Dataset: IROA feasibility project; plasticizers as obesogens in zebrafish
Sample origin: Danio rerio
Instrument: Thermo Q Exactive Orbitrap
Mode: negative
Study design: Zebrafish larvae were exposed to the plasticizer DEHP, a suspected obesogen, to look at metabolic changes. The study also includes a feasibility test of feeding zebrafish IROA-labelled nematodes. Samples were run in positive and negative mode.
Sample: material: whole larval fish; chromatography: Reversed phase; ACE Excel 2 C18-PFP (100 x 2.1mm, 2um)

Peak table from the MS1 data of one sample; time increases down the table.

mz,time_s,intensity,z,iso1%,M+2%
166.943,40,2.5e4,-,-,-
188.925,40,2.4e4,-,-,-
199.033,41,1.6e5,-,-,-
126.944,41,1.6e5,-,-,-
266.040,41,1.6e5,-,-,-
276.935,41,1.5e5,-,-,-
327.009,41,1.2e5,-,-,-
298.917,41,1.2e5,-,-,-
225.062,41,1.2e5,-,-,-
202.969,41,9.9e4,-,-,-
309.079,41,9.6e4,-,-,-
238.901,41,8.6e4,-,-,-
331.113,41,8.3e4,-,-,-
291.981,41,5.9e4,-,-,-
144.028,41,5.9e4,-,-,-
342.906,41,5.3e4,-,-,-
138.965,41,5.1e4,-,-,-
342.008,41,4.7e4,-,-,-
352.902,41,4.6e4,-,-,-
544.878,41,4.5e4,-,-,-
243.024,41,3.8e4,-,-,-
237.055,41,2.6e4,-,-,-
238.911,41,2.6e4,-,-,-
184.088,41,2.4e4,-,-,-
560.846,41,2.2e4,-,-,-
118.942,41,1.7e5,-,-,-
212.020,41,1.4e5,-,-,-
218.963,41,1.4e5,-,-,-
432.900,41,1.4e5,-,-,-
274.021,41,1.3e5,-,-,-
244.898,41,1.2e5,-,-,-
293.064,41,1.1e5,-,-,-
74.024,41,7.8e4,-,-,-
114.019,41,7.3e4,-,-,-
214.934,41,5.9e4,-,-,-
418.904,41,5.6e4,-,-,-
285.081,41,5.6e4,-,-,-
251.005,41,5.3e4,-,-,-
236.916,41,4.9e4,-,-,-
223.984,41,4.8e4,-,-,-
191.995,41,4.1e4,-,-,-
246.971,41,3.6e4,-,-,-
288.888,41,3.6e4,-,-,-
173.957,41,3.5e4,-,-,-
226.928,41,3.1e4,-,-,-
102.019,41,3.0e4,-,-,-
152.047,41,2.5e4,-,-,-
260.872,41,2.5e4,-,-,-
233.924,41,2.4e4,-,-,-
222.916,41,1.3e5,-,-,-
310.902,41,1.3e5,1,23,-
136.962,41,1.3e5,-,-,-
163.991,41,8.2e4,-,-,-
370.868,41,7.7e4,-,-,-
189.005,41,7.2e4,-,-,-
224.911,41,6.2e4,-,-,-
234.869,41,4.6e4,-,-,-
278.930,41,4.5e4,-,-,-
214.018,41,4.4e4,-,-,-
351.021,41,3.6e4,-,-,-
273.971,41,2.8e4,-,-,-
236.865,41,2.3e4,-,-,-
482.977,41,2.2e4,-,-,-
97.959,41,2.1e4,-,-,-
142.975,41,1.7e5,-,-,-
266.906,41,1.5e5,-,-,-
232.902,41,1.2e5,-,-,-
252.038,41,1.2e5,-,-,-
232.924,41,1.1e5,-,-,-
170.902,41,1.1e5,-,-,-
371.000,41,1.1e5,1,12,-
140.986,41,1.1e5,-,-,-
224.921,41,8.9e4,-,-,-
276.885,41,8.8e4,-,-,-
202.012,41,8.7e4,-,-,-
156.916,41,7.8e4,-,-,-
113.035,41,7.3e4,-,-,-
332.846,41,7.1e4,-,-,-
456.845,41,6.9e4,-,-,-
228.077,41,6.7e4,-,-,-
268.903,41,6.7e4,-,-,-
394.844,41,5.9e4,-,-,-
74.961,41,5.1e4,-,-,-
292.891,41,4.2e4,-,-,-
334.842,41,4.1e4,-,-,-
290.861,41,4.1e4,-,-,-
197.971,41,3.9e4,-,-,-
162.921,41,3.8e4,-,-,-
344.877,41,3.3e4,-,-,-
259.970,41,3.2e4,-,-,-
508.811,41,3.1e4,-,-,-
204.905,41,3.0e4,-,-,-
331.036,41,2.8e4,-,-,-
330.880,41,2.6e4,-,-,-
236.931,41,2.1e4,-,-,-
286.911,41,1.7e5,1,18,50
174.947,41,1.6e5,-,-,-
214.883,41,1.4e5,-,-,-
98.955,41,1.3e5,-,-,-
136.918,41,1.2e5,-,-,-
378.981,41,1.2e5,-,-,-
235.985,41,1.2e5,-,-,-
316.981,41,1.1e5,-,-,-
434.863,41,1.1e5,-,-,-
244.007,41,8.4e4,-,-,-
426.883,41,8.0e4,-,-,-
108.902,41,7.4e4,-,-,-
237.988,41,7.2e4,-,-,-
489.018,41,6.8e4,-,-,-
110.899,41,5.9e4,-,-,-
262.953,41,5.6e4,-,-,-
312.891,41,5.5e4,-,-,-
364.888,41,5.5e4,-,-,-
448.998,41,5.0e4,-,-,-
150.887,41,4.9e4,-,-,-
275.089,41,4.8e4,-,-,-
172.899,41,4.7e4,-,-,-
138.915,41,4.7e4,-,-,-
450.835,41,3.8e4,-,-,-
228.861,41,3.6e4,-,-,-
183.963,41,3.4e4,-,-,-
243.955,41,3.0e4,-,-,-
586.992,41,2.8e4,-,-,-
236.942,41,2.7e4,-,-,-
366.886,41,2.4e4,-,-,-
353.094,42,1.7e5,1,15,-
243.966,42,1.6e5,-,-,-
349.018,42,1.5e5,-,-,-
252.925,42,1.5e5,-,-,-
412.883,42,1.2e5,-,-,-
98.974,42,1.1e5,-,-,-
181.966,42,9.5e4,-,-,-
252.905,42,8.9e4,-,-,-
234.913,42,6.6e4,-,-,-
329.041,42,6.6e4,-,-,-
148.025,42,6.5e4,-,-,-
340.929,42,6.5e4,-,-,-
424.856,42,6.4e4,-,-,-
476.958,42,5.6e4,-,-,-
229.023,42,5.3e4,-,-,-
88.901,42,5.3e4,-,-,-
209.934,42,4.6e4,-,-,-
271.034,42,4.3e4,-,-,-
191.986,42,4.3e4,-,-,-
152.883,42,3.6e4,-,-,-
430.834,42,3.3e4,-,-,-
372.860,42,2.8e4,-,-,-
296.894,42,2.6e4,-,-,-
250.860,42,2.6e4,-,-,-
543.170,42,2.5e4,-,-,-
510.803,42,2.5e4,-,-,-
532.839,42,2.5e4,-,-,-
428.849,42,2.5e4,-,-,-
498.939,42,2.5e4,-,-,-
218.914,42,2.4e4,-,-,-
230.858,42,2.3e4,-,-,-
214.960,42,2.1e4,-,-,-
251.989,42,1.6e5,-,-,-
390.867,42,1.3e5,-,-,-
369.058,42,1.0e5,-,-,-
361.076,42,9.0e4,-,-,-
467.034,42,8.3e4,-,-,-
307.059,42,6.2e4,-,-,-
341.944,42,6.1e4,-,-,-
384.035,42,4.7e4,-,-,-
228.921,42,3.1e4,-,-,-
383.191,42,3.0e4,-,-,-
222.842,42,2.9e4,-,-,-
426.853,42,2.9e4,-,-,-
167.023,42,2.7e4,-,-,-
218.932,42,2.4e4,-,-,-
130.957,42,1.2e5,-,-,-
266.968,42,6.6e4,-,-,-
268.870,42,5.7e4,-,-,-
312.025,42,4.8e4,-,-,-
221.975,42,4.3e4,-,-,-
79.956,42,3.2e4,-,-,-
247.054,42,2.9e4,-,-,-
326.989,42,2.8e4,-,-,-
408.876,42,2.7e4,-,-,-
280.968,42,2.6e4,-,-,-
270.867,42,2.2e4,-,-,-
230.006,42,1.5e5,-,-,-
289.033,42,1.2e5,-,-,-
89.009,42,1.2e5,-,-,-
206.870,42,1.1e5,-,-,-
268.984,42,8.8e4,-,-,-
261.001,42,7.1e4,-,-,-
245.057,42,5.2e4,-,-,-
218.078,42,5.2e4,-,-,-
322.889,42,4.6e4,-,-,-
111.009,42,4.0e4,-,-,-
144.030,42,2.8e4,-,-,-
264.103,42,2.8e4,-,-,-
99.008,42,2.4e4,-,-,-
349.965,42,2.3e4,-,-,-
189.989,42,1.2e5,-,-,-
400.896,42,6.5e4,1,21,-
88.040,42,5.4e4,-,-,-
115.004,42,4.9e4,-,-,-
260.889,42,4.1e4,-,-,-
214.002,42,3.6e4,-,-,-
149.009,42,3.1e4,-,-,-
201.051,42,3.0e4,-,-,-
398.025,42,2.7e4,-,-,-
284.843,42,2.3e4,-,-,-
478.875,42,2.2e4,-,-,-
127.999,42,2.2e4,-,-,-
196.037,43,1.6e5,-,-,-
300.049,43,1.5e5,-,-,-
193.035,43,8.8e4,-,-,-
280.036,43,6.6e4,-,-,-
179.029,43,5.6e4,-,-,-
200.885,43,2.9e4,-,-,-
112.004,43,2.7e4,-,-,-
122.976,43,2.1e4,-,-,-
98.967,43,2.1e4,-,-,-
181.038,43,1.4e5,-,-,-
288.950,43,1.1e5,-,-,-
127.051,43,9.9e4,-,-,-
318.975,43,8.9e4,-,-,-
152.002,43,6.4e4,-,-,-
220.032,43,6.1e4,-,-,-
265.020,43,5.9e4,-,-,-
146.867,43,5.8e4,-,-,-
90.018,43,5.4e4,-,-,-
270.938,43,4.8e4,-,-,-
245.088,43,3.7e4,-,-,-
138.031,43,3.6e4,-,-,-
287.954,43,3.2e4,-,-,-
99.019,43,2.5e4,-,-,-
370.030,43,2.5e4,-,-,-
158.892,43,2.5e4,-,-,-
148.864,43,2.4e4,-,-,-
200.805,43,2.4e4,-,-,-
316.963,43,2.3e4,-,-,-
168.043,43,1.6e5,-,-,-
278.980,43,1.3e5,-,-,-
223.045,43,1.3e5,-,-,-
276.040,43,1.2e5,-,-,-
272.054,43,1.0e5,-,-,-
301.013,43,8.3e4,-,-,-
87.008,43,7.6e4,-,-,-
178.834,43,5.6e4,-,-,-
209.975,43,4.8e4,-,-,-
260.968,43,4.2e4,-,-,-
198.888,43,4.1e4,-,-,-
126.903,43,3.6e4,-,-,-
256.958,43,3.0e4,-,-,-
178.072,43,2.4e4,-,-,-
178.048,43,2.2e4,-,-,-
559.045,43,2.1e4,-,-,-
269.051,43,1.1e5,-,-,-
193.816,43,1.1e5,-,-,-
156.895,43,1.0e5,-,-,-
164.836,43,1.0e5,-,-,-
78.918,43,1.0e5,-,-,-
310.992,43,9.2e4,-,-,-
256.975,43,8.7e4,-,-,-
294.051,43,6.7e4,-,-,-
260.981,43,6.2e4,-,-,-
183.036,43,5.8e4,-,-,-
212.961,43,5.6e4,-,-,-
188.067,43,4.9e4,-,-,-
466.123,43,4.7e4,-,-,-
277.983,43,3.6e4,-,-,-
254.962,43,3.0e4,-,-,-
98.949,43,2.2e4,-,-,-
239.008,43,1.2e5,-,-,-
223.036,43,7.2e4,-,-,-
321.044,43,7.1e4,-,-,-
215.996,43,7.0e4,-,-,-
148.990,43,6.7e4,-,-,-
435.044,43,6.4e4,-,-,-
437.041,43,5.4e4,-,-,-
497.044,43,4.6e4,-,-,-
421.034,43,3.6e4,-,-,-
236.968,43,3.5e4,-,-,-
279.980,43,3.2e4,-,-,-
367.067,43,2.8e4,-,-,-
423.032,43,2.6e4,-,-,-
274.141,43,2.3e4,-,-,-
499.042,43,2.2e4,-,-,-
323.043,43,2.2e4,-,-,-
159.004,43,2.1e4,-,-,-
365.050,44,5.5e4,-,-,-
136.932,44,4.3e4,-,-,-
364.054,44,3.9e4,-,-,-
266.005,44,3.5e4,-,-,-
264.991,44,2.8e4,-,-,-
319.007,44,2.5e4,-,-,-
474.146,44,2.4e4,-,-,-
164.927,44,1.6e5,-,-,-
139.997,44,8.6e4,-,-,-
241.012,44,8.3e4,-,-,-
173.990,44,8.2e4,-,-,-
166.924,44,5.9e4,-,-,-
208.917,44,4.4e4,-,-,-
173.020,44,4.0e4,-,-,-
285.019,44,3.0e4,-,-,-
192.996,44,2.5e4,-,-,-
190.002,44,1.5e5,-,-,-
228.063,44,9.2e4,-,-,-
71.013,44,7.8e4,-,-,-
130.996,44,5.4e4,-,-,-
139.980,44,4.3e4,-,-,-
283.105,44,4.3e4,-,-,-
257.039,44,4.0e4,-,-,-
325.125,44,3.5e4,-,-,-
258.971,44,2.7e4,-,-,-
294.069,44,2.5e4,-,-,-
111.020,44,2.3e4,-,-,-
282.120,44,2.1e4,-,-,-
140.976,44,1.6e5,-,-,-
113.024,44,1.4e5,-,-,-
160.990,44,1.4e5,-,-,-
117.000,44,1.2e5,-,-,-
487.177,44,9.5e4,-,-,-
261.041,44,9.2e4,-,-,-
234.008,44,8.8e4,-,-,-
218.993,44,7.9e4,-,-,-
221.009,44,7.8e4,-,-,-
175.009,44,7.3e4,-,-,-
217.997,44,7.2e4,-,-,-
292.073,44,6.8e4,-,-,-
213.049,44,6.4e4,-,-,-
460.165,44,5.3e4,-,-,-
147.009,44,5.1e4,-,-,-
186.038,44,5.0e4,-,-,-
445.073,44,4.6e4,-,-,-
242.009,44,3.8e4,-,-,-
447.072,44,3.8e4,-,-,-
229.980,44,3.7e4,-,-,-
209.066,44,3.6e4,-,-,-
298.114,44,3.5e4,-,-,-
159.965,44,3.1e4,-,-,-
221.026,44,3.1e4,-,-,-
159.993,44,3.0e4,-,-,-
106.016,44,2.9e4,-,-,-
181.917,44,2.9e4,-,-,-
157.015,44,2.7e4,-,-,-
219.015,44,2.5e4,-,-,-
213.998,44,2.5e4,-,-,-
103.001,44,2.4e4,-,-,-
130.000,44,2.4e4,-,-,-
218.976,44,2.4e4,-,-,-
185.972,44,2.2e4,-,-,-
367.104,44,2.0e4,-,-,-
262.038,44,1.5e5,-,-,-
289.020,44,1.5e5,-,-,-
274.982,44,1.4e5,-,-,-
104.020,44,1.4e5,-,-,-
131.013,44,1.3e5,-,-,-
113.988,44,1.3e5,-,-,-
218.031,44,1.2e5,-,-,-
248.024,44,1.1e5,-,-,-
249.020,44,1.1e5,-,-,-
119.947,44,1.0e5,-,-,-
219.028,44,9.7e4,-,-,-
235.004,44,8.8e4,-,-,-
263.034,44,8.4e4,-,-,-
158.012,44,7.3e4,-,-,-
158.991,44,6.4e4,-,-,-
187.025,44,5.4e4,-,-,-
216.012,44,4.8e4,-,-,-
306.046,44,4.8e4,-,-,-
135.007,44,4.2e4,-,-,-
244.015,44,4.1e4,-,-,-
174.024,44,4.0e4,-,-,-
307.041,44,3.9e4,-,-,-
181.947,44,3.9e4,-,-,-
157.995,44,3.9e4,-,-,-
305.048,44,3.5e4,-,-,-
206.001,44,3.4e4,-,-,-
190.020,44,3.4e4,-,-,-
288.023,44,3.2e4,-,-,-
260.045,44,3.1e4,-,-,-
124.991,44,3.1e4,-,-,-
134.011,44,3.1e4,-,-,-
283.015,44,3.1e4,-,-,-
116.004,44,3.0e4,-,-,-
244.024,44,2.8e4,-,-,-
226.928,44,2.6e4,-,-,-
160.010,44,2.5e4,-,-,-
285.049,44,2.4e4,-,-,-
230.028,44,2.3e4,-,-,-
258.023,45,1.5e5,-,-,-
152.996,45,1.3e5,-,-,-
273.986,45,1.2e5,-,-,-
213.018,45,1.2e5,-,-,-
385.098,45,1.2e5,-,-,-
159.009,45,8.3e4,-,-,-
178.018,45,7.5e4,-,-,-
107.012,45,6.0e4,-,-,-
200.009,45,5.9e4,-,-,-
220.012,45,5.2e4,-,-,-
131.035,45,4.8e4,-,-,-
121.012,45,3.1e4,-,-,-
272.991,45,2.7e4,-,-,-
212.022,45,2.3e4,-,-,-
